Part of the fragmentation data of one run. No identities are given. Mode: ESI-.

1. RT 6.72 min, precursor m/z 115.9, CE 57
51.9 34
52.7 33
59.5 38
65.9 43
72.0 85
73.0 96
98.0 105
99.9 999
101.5 34
115.9 393
116.0 54

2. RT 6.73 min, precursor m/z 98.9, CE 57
68.7 243
83.4 290
94.0 272
98.9 999
99.0 384

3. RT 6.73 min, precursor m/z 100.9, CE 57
99.9 5
99.9 999
100.9 49
100.9 36

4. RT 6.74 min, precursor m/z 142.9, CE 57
56.6 60
65.4 62
75.5 71
81.0 71
92.9 66
97.9 102
99.9 93
113.9 999
137.9 65

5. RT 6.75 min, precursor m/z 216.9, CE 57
62.0 253
99.9 696
100.9 42
116.9 999
117.9 30
159.9 49
170.9 72
178.9 144
199.9 919
199.9 39
200.9 66
216.9 932
216.9 81

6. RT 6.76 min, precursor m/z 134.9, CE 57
99.9 210
134.9 48
134.9 999
134.9 15

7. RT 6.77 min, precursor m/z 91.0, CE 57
50.2 963
73.0 999
74.1 907
91.0 980

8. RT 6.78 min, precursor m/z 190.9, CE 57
62.0 73
87.9 250
102.7 30
102.9 999
103.9 197
123.9 236
125.1 31
145.9 36
146.9 554
162.9 35

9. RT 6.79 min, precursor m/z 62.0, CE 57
62.0 999

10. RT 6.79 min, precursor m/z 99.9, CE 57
99.9 999
99.9 5

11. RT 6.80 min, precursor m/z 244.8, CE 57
99.9 999
200.9 524
221.0 32

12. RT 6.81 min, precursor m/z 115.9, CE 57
67.8 49
73.7 54
95.7 59
98.0 102
99.9 999
106.5 74
109.1 57
115.9 480

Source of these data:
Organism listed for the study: Eggerthella lenta
Mass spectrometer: Thermo Q Exactive HF hybrid Orbitrap
Sample: chromatography: HILIC; ACQUITY UPLC BEH Amide (150 x 2.1mm,1.7um); material: Bacterial culture supernatant
Data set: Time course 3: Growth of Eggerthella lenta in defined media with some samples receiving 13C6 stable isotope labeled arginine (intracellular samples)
